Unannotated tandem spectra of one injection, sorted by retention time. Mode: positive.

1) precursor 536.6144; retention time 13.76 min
140.986(83)
150.127(175)
185.131(130)
196.099(88)
200.966(121)
216.927(106)
265.264(99)
270.986(97)
282.278(234)
284.287(85)
285.297(146)
287.057(97)
300.289(135)
468.454(107)
499.270(198)
533.334(111)
534.500(140)
536.607(1000)

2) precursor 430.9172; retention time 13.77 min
90.975(142)
119.087(133)
148.024(110)
158.966(115)
164.985(100)
226.952(1000)
274.150(77)
294.937(58)
312.302(90)
362.923(183)
377.299(108)
388.356(131)
393.303(98)
412.294(108)
428.314(112)
428.414(73)
429.317(346)
429.387(135)

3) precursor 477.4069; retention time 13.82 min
135.000(29)
143.120(28)
150.062(15)
199.180(420)
200.183(31)
226.956(14)
236.141(15)
270.976(25)
278.198(15)
313.199(14)
382.310(14)
406.680(14)
423.265(19)
433.952(18)
473.862(17)
475.330(34)
475.367(17)
477.403(1000)

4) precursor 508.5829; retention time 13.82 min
138.130(32)
242.285(51)
256.266(58)
270.315(73)
274.269(28)
282.319(36)
285.292(39)
339.192(30)
441.294(62)
442.307(39)
466.375(31)
467.404(30)
468.232(60)
489.380(29)
505.401(30)
505.463(39)
506.466(63)
508.580(1000)

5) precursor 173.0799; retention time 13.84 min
134.101(82)
135.106(246)
145.080(84)
148.975(73)
159.101(98)
171.094(69)
173.078(1000)

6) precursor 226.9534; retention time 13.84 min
98.103(557)
103.949(456)
116.977(899)
143.958(759)
147.944(557)
158.954(557)
167.142(569)
167.995(671)
181.070(608)
184.209(582)
185.109(1000)
185.209(645)
188.974(810)
208.162(380)

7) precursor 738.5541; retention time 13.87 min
136.110(54)
150.127(70)
156.142(33)
173.076(38)
184.075(89)
260.077(28)
377.102(24)
422.888(26)
469.242(25)
484.327(32)
520.842(25)
576.511(28)
577.512(24)
600.521(25)
734.560(38)
735.604(69)
736.615(73)
738.546(1000)

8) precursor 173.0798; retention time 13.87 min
134.100(68)
142.040(43)
144.080(47)
145.077(34)
147.093(52)
158.090(46)
160.101(159)
171.099(29)
173.078(1000)

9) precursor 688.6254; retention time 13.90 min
134.999(107)
150.128(338)
158.961(111)
167.997(99)
173.073(107)
198.960(131)
200.952(143)
359.176(99)
577.421(113)
617.576(105)
619.526(295)
619.583(101)
620.528(156)
645.464(128)
685.429(161)
685.493(122)
686.661(328)
688.616(1000)

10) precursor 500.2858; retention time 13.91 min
120.082(62)
133.091(61)
135.008(50)
152.122(51)
172.119(64)
226.951(294)
310.310(184)
311.317(95)
362.929(140)
456.335(59)
459.317(76)
461.335(49)
462.349(101)
463.358(72)
497.574(119)
498.257(51)
498.405(84)
500.281(1000)

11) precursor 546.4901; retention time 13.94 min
150.127(115)
151.134(101)
160.113(93)
200.955(107)
203.065(121)
265.967(99)
269.157(107)
269.193(129)
282.316(119)
323.349(117)
339.162(107)
342.863(95)
507.345(105)
508.242(105)
508.543(151)
543.330(101)
544.485(286)
546.487(1000)

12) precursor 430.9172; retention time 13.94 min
158.963(176)
226.951(1000)
227.952(120)
294.936(50)
360.976(76)
362.939(99)
365.139(60)
398.331(68)
415.305(81)
428.315(68)
428.360(87)
428.417(85)
429.164(66)
429.275(81)
429.325(103)
429.378(56)

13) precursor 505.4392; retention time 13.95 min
113.130(238)
136.109(207)
176.969(234)
256.265(1000)
284.288(286)
317.996(228)
435.350(197)
461.337(583)
463.346(552)
464.353(283)
465.363(310)
466.364(324)
467.332(334)
502.359(259)
502.440(228)
503.364(262)
503.515(228)
505.436(438)

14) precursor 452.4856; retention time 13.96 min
102.101(76)
135.119(70)
175.060(77)
200.949(79)
211.141(69)
216.932(97)
226.956(76)
228.234(263)
256.264(90)
262.119(83)
284.298(84)
372.974(76)
382.322(86)
387.961(76)
426.370(72)
449.334(90)
450.401(98)
452.479(1000)

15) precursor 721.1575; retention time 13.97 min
132.986(221)
136.111(201)
150.128(1000)
308.220(227)
323.289(201)
577.557(237)
579.530(231)
588.534(588)
679.586(277)
690.641(274)
717.710(237)
718.617(391)
718.808(619)
719.419(231)
719.506(308)
719.540(301)
719.589(368)
721.147(398)

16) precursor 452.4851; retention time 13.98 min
124.115(70)
135.002(63)
158.965(75)
172.119(91)
228.112(59)
228.235(172)
242.285(59)
257.909(82)
284.286(70)
387.170(66)
394.346(80)
414.253(65)
450.321(120)
450.359(63)
450.391(65)
450.479(66)
450.918(59)
452.484(1000)

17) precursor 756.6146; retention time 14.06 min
135.006(137)
136.112(193)
150.129(750)
172.116(172)
236.177(151)
441.250(130)
619.511(203)
688.619(1000)
689.626(561)
690.628(219)
711.363(315)
712.389(228)
731.806(139)
752.504(172)
754.062(151)
754.548(333)
754.738(164)
756.614(128)

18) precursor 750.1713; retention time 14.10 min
150.128(291)
156.135(61)
164.006(99)
241.177(67)
270.982(144)
313.171(70)
562.876(62)
589.562(99)
709.380(1000)
710.379(576)
711.379(417)
712.378(196)
746.583(104)
746.657(68)
747.556(168)
747.592(137)
748.526(223)
748.573(209)

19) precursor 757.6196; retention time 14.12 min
150.128(1000)
151.127(259)
163.000(135)
184.071(205)
226.219(137)
519.381(147)
573.490(135)
588.539(158)
619.537(250)
688.617(615)
689.617(301)
690.625(188)
699.551(132)
710.593(132)
753.553(130)
754.525(132)
755.607(197)
755.677(137)

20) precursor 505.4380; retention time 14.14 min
220.083(26)
256.261(35)
256.305(26)
257.264(53)
270.318(39)
284.298(65)
310.311(30)
311.304(26)
324.324(28)
340.362(26)
433.248(31)
459.213(26)
463.360(53)
466.187(26)
467.324(37)
502.452(38)
503.426(30)
505.435(1000)

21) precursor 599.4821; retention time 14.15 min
132.990(299)
150.129(347)
151.135(450)
157.143(148)
158.968(169)
226.947(161)
294.934(198)
312.344(146)
340.362(151)
555.482(148)
559.537(175)
561.512(167)
566.768(156)
596.626(153)
597.309(151)
597.462(217)
597.524(188)
599.478(1000)

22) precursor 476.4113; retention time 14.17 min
135.005(215)
167.992(127)
226.225(106)
226.944(148)
227.187(122)
231.058(102)
240.225(106)
270.979(252)
273.218(97)
411.098(104)
416.978(99)
435.383(102)
439.127(113)
454.317(123)
473.455(97)
474.409(169)
474.802(97)
476.405(1000)

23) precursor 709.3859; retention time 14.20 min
136.118(374)
139.135(342)
150.127(1000)
164.139(206)
172.114(320)
173.115(215)
200.239(203)
273.248(212)
363.913(193)
409.345(196)
586.475(199)
669.502(225)
669.591(282)
706.607(291)
706.713(354)
707.253(307)
707.494(225)
707.595(446)

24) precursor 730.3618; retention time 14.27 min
149.130(216)
150.127(1000)
213.107(181)
279.105(204)
320.867(184)
338.165(475)
370.130(778)
371.132(216)
430.898(245)
489.437(207)
589.557(405)
685.619(257)
687.431(239)
727.490(181)
727.568(306)
728.479(586)
728.706(187)
730.360(458)

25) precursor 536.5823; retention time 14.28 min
135.005(60)
136.114(65)
197.979(80)
265.966(100)
266.974(72)
282.313(63)
283.283(64)
284.294(138)
285.301(103)
313.330(63)
362.271(64)
399.922(60)
492.552(96)
534.299(61)
534.442(112)
534.505(151)
534.542(98)
536.583(1000)

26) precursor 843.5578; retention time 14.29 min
136.116(195)
150.127(951)
151.142(186)
164.140(152)
188.029(169)
352.904(186)
357.232(201)
430.907(163)
437.188(166)
467.356(166)
473.222(201)
505.899(158)
597.414(163)
802.482(201)
840.532(163)
841.654(473)
841.693(158)
843.556(1000)

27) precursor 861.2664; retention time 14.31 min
136.118(144)
150.127(390)
151.131(159)
226.959(115)
315.220(127)
316.993(115)
409.091(127)
654.953(109)
689.636(171)
732.840(129)
844.563(115)
857.690(226)
857.759(211)
858.730(182)
859.587(180)
859.656(173)
859.699(119)
861.255(1000)

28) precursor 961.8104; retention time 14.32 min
150.127(178)
169.981(122)
200.952(194)
217.103(132)
226.951(210)
352.904(132)
362.922(126)
406.917(116)
438.141(144)
471.915(124)
494.889(116)
495.558(126)
661.528(206)
662.534(236)
714.539(120)
959.623(124)
959.750(162)
961.806(1000)

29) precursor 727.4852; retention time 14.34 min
136.111(319)
150.127(1000)
151.134(255)
164.142(175)
166.006(114)
215.031(126)
223.131(118)
226.951(110)
281.161(141)
284.289(120)
448.061(122)
460.420(126)
527.407(129)
589.558(122)
659.616(112)
686.439(207)
725.677(120)
727.482(434)

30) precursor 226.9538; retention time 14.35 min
90.972(446)
90.985(521)
111.112(446)
129.145(463)
142.158(571)
158.962(1000)
166.163(198)
167.072(504)
168.181(438)
184.095(438)
184.202(504)
185.828(223)
209.114(314)
211.104(413)
225.134(397)
225.209(223)

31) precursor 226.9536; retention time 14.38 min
90.974(730)
126.971(584)
134.094(775)
158.962(1000)
170.119(416)
184.098(595)
185.110(753)
197.106(449)
198.116(517)
208.177(494)
225.143(618)

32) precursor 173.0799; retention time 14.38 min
130.067(56)
134.102(117)
135.106(99)
145.071(81)
146.098(91)
157.091(102)
158.095(111)
159.088(91)
159.123(114)
160.109(50)
171.105(85)
171.154(110)
173.078(1000)

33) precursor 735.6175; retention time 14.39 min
108.049(132)
120.987(143)
150.128(1000)
172.111(174)
184.071(455)
226.952(182)
362.917(167)
412.020(122)
430.910(124)
563.506(197)
564.501(156)
590.560(219)
592.573(124)
693.327(141)
733.565(204)
733.587(356)
733.664(143)
735.610(597)

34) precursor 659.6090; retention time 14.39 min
136.113(234)
137.117(115)
141.149(125)
150.128(1000)
174.088(119)
226.211(135)
226.950(162)
234.163(125)
347.263(127)
355.200(174)
388.378(125)
438.346(127)
589.422(129)
591.490(146)
656.583(156)
657.488(260)
657.603(291)
659.607(580)

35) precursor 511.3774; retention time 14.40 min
190.155(99)
226.959(104)
256.290(101)
268.260(143)
268.282(117)
268.949(120)
270.315(99)
336.792(99)
396.249(101)
466.509(101)
467.415(120)
471.366(145)
508.490(99)
508.581(1000)
508.759(113)
509.499(193)
509.582(867)
511.372(313)

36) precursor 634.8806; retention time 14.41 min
129.987(130)
150.128(1000)
151.108(130)
158.964(215)
226.950(501)
359.285(157)
362.925(342)
430.910(172)
495.390(141)
498.896(219)
592.535(135)
593.480(170)
595.446(135)
597.484(190)
631.439(135)
631.478(209)
632.354(141)
632.605(306)

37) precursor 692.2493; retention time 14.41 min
136.115(188)
150.127(1000)
151.130(304)
158.967(316)
226.953(227)
280.897(203)
284.914(218)
311.293(319)
420.888(242)
430.910(218)
504.311(188)
555.004(188)
649.545(269)
688.614(218)
689.586(236)
690.587(251)
690.688(287)
692.243(492)

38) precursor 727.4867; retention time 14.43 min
136.117(135)
137.116(138)
150.126(1000)
164.006(177)
172.118(191)
235.163(138)
265.967(135)
301.297(149)
316.013(156)
318.288(147)
370.125(329)
413.370(133)
563.528(138)
589.548(392)
591.501(182)
704.464(138)
724.666(238)
727.481(662)

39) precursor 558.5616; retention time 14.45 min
132.990(108)
150.128(267)
158.965(143)
159.123(104)
175.150(96)
218.922(101)
226.953(161)
231.173(90)
237.053(108)
362.925(164)
422.856(89)
515.432(89)
518.456(96)
555.844(93)
556.439(197)
556.497(123)
556.594(99)
558.561(1000)

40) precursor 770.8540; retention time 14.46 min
135.103(151)
150.128(1000)
151.132(259)
158.962(168)
161.117(105)
165.095(96)
217.103(94)
226.950(213)
229.198(97)
269.217(116)
430.910(243)
498.903(232)
566.893(140)
634.872(127)
655.595(113)
727.517(96)
729.549(105)
767.664(99)

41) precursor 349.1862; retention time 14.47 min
150.127(59)
164.140(46)
213.008(48)
255.063(41)
267.232(46)
283.016(32)
300.904(60)
307.272(40)
328.102(31)
333.132(34)
347.189(38)
347.324(42)
349.184(1000)

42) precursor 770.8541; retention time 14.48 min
121.100(149)
150.127(1000)
151.128(131)
158.966(327)
185.996(215)
226.951(693)
320.868(125)
326.892(123)
430.913(186)
498.902(147)
566.890(170)
689.476(149)
702.865(174)
727.472(133)
767.525(129)
767.617(123)
768.670(213)
768.735(157)

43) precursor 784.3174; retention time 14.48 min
136.110(186)
146.986(235)
150.128(1000)
156.136(165)
157.143(213)
172.115(190)
184.075(344)
217.101(157)
270.989(135)
311.332(116)
329.186(230)
471.096(156)
482.960(122)
485.320(270)
595.197(216)
778.995(117)
782.570(273)
784.306(230)

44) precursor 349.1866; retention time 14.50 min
150.128(140)
164.140(28)
173.097(46)
185.798(34)
280.214(41)
283.981(42)
307.255(30)
308.274(34)
333.164(34)
337.169(36)
346.944(30)
347.143(47)
347.158(31)
347.317(35)
349.184(1000)

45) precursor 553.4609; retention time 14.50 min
135.006(151)
158.965(101)
226.951(111)
270.308(107)
291.213(119)
298.350(163)
352.895(133)
409.152(127)
420.903(113)
430.915(145)
494.558(171)
507.579(125)
513.448(107)
550.382(125)
550.623(484)
551.353(159)
551.639(347)
553.458(1000)

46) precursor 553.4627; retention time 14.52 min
150.131(58)
172.121(45)
216.923(63)
226.951(55)
255.208(43)
270.248(43)
281.006(50)
284.906(44)
352.901(92)
361.207(45)
430.910(56)
433.334(47)
507.471(44)
511.411(43)
550.633(160)
551.545(47)
551.633(127)
553.465(1000)

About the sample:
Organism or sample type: Streptococcus parasanguinis
Mass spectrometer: maXis
Preparation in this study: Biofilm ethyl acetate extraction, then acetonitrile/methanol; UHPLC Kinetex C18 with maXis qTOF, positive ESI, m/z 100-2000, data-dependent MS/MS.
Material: biofilm extract
Title: LCMS data from oral isolates during in vitro metabolism of sugar and lactate
